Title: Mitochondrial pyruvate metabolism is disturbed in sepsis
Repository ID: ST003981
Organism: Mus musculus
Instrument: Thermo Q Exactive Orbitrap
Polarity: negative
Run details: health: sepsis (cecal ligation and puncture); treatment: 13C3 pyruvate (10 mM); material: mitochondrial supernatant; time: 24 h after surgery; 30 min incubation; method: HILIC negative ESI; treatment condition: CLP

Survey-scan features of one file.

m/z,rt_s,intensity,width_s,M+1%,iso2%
413.264,1593,4.9e5,115,-,-
370.167,1593,4.6e5,19,-,-
396.310,1593,4.1e5,32,-,-
372.249,1593,3.0e5,6,-,-
313.248,1594,6.9e5,22,-,-
199.145,1595,8.3e6,15,12,-
116.921,1595,5.1e6,173,-,-
132.923,1595,3.8e6,181,-,-
169.048,1595,2.8e6,24,-,-
263.011,1595,2.3e6,12,-,-
113.926,1595,2.3e6,195,-,-
181.009,1595,1.7e6,21,-,-
270.189,1595,9.8e5,14,-,-
241.191,1595,7.7e5,19,-,-
277.027,1595,7.2e5,13,-,-
246.980,1595,5.0e5,19,-,-
235.017,1595,4.4e5,14,-,-
283.201,1595,4.1e5,31,-,-
499.374,1595,3.8e5,10,-,-
390.149,1595,3.8e5,14,-,-
317.019,1595,3.5e5,3,-,-
194.082,1595,3.4e5,36,-,-
268.227,1595,3.3e5,3,-,-
183.102,1595,3.1e5,14,-,-
241.105,1595,3.0e5,15,-,-
328.211,1595,4.4e6,31,-,-
318.182,1595,4.0e6,19,-,-
380.254,1595,1.0e6,17,-,-
480.216,1595,6.9e5,15,-,-
316.167,1595,6.8e5,17,-,-
291.006,1595,6.4e5,11,-,-
435.247,1595,6.0e5,11,-,-
303.003,1595,4.8e5,12,-,-
232.170,1595,4.7e5,9,-,-
102.932,1595,3.9e5,52,-,-
127.001,1596,5.3e6,31,-,-
305.021,1596,4.8e6,11,9,-
387.024,1596,1.4e6,9,-,-
575.418,1596,1.3e6,21,-,-
345.013,1596,1.3e6,9,-,-
256.227,1596,7.8e5,15,-,-
98.939,1596,6.6e5,153,-,-
347.232,1596,5.4e5,59,-,-
563.407,1596,3.8e5,11,-,-
355.249,1596,3.8e5,2,-,-
285.189,1596,3.4e5,18,-,-
411.260,1596,3.2e5,10,-,-
507.344,1596,3.0e5,7,-,-
320.221,1596,1.0e6,33,-,-
209.004,1596,9.7e5,18,-,-
176.144,1596,3.9e5,10,-,-
117.925,1596,3.5e5,82,-,-
276.159,1597,8.6e6,13,17,-
316.247,1597,1.5e6,15,-,-
328.222,1597,1.1e6,15,-,-
251.050,1597,8.2e5,14,-,-
143.021,1597,7.5e5,17,-,-
636.459,1597,7.0e5,13,-,-
282.198,1597,6.6e5,20,-,-
358.161,1597,4.0e5,9,-,-
201.025,1597,3.3e5,7,-,-
354.246,1597,3.4e6,13,-,-
697.538,1597,3.2e6,12,41,10
227.165,1597,1.4e6,16,-,-
631.481,1597,6.1e5,11,-,-
305.162,1597,4.1e5,15,-,-
193.123,1597,3.5e5,18,-,-
185.043,1598,7.4e5,39,-,-
702.516,1598,6.4e5,12,-,-
430.268,1598,3.9e5,10,-,-
398.253,1599,6.3e5,42,-,-
377.274,1599,3.3e5,16,-,-
157.012,1599,3.2e5,7,-,-
349.267,1599,6.1e6,15,12,-
208.134,1599,3.2e6,26,-,-
256.191,1599,2.5e6,17,-,-
308.146,1599,1.5e6,34,-,-
373.269,1599,1.3e6,22,-,-
224.023,1599,6.6e5,19,-,-
630.468,1599,4.9e5,11,-,-
559.375,1599,3.1e5,6,-,-
355.258,1600,4.2e6,46,-,-
169.012,1600,8.1e5,44,-,-
183.027,1600,4.8e5,29,-,-
284.213,1600,3.1e5,6,-,-
101.934,1600,1.5e6,198,-,-
259.136,1600,6.1e5,15,-,-
384.240,1600,6.0e5,13,-,-
280.182,1600,3.2e5,8,-,-
259.190,1600,3.1e5,9,-,-
386.237,1600,3.1e5,5,-,-
99.926,1601,3.5e6,252,-,-
629.464,1601,1.2e6,13,-,-
325.200,1601,9.7e5,17,-,-
356.242,1601,7.5e5,29,-,-
319.186,1601,6.8e5,19,-,-
576.421,1601,4.7e5,19,-,-
223.157,1601,3.6e5,13,-,-
306.206,1601,5.2e6,13,19,-
300.216,1601,2.6e6,22,18,-
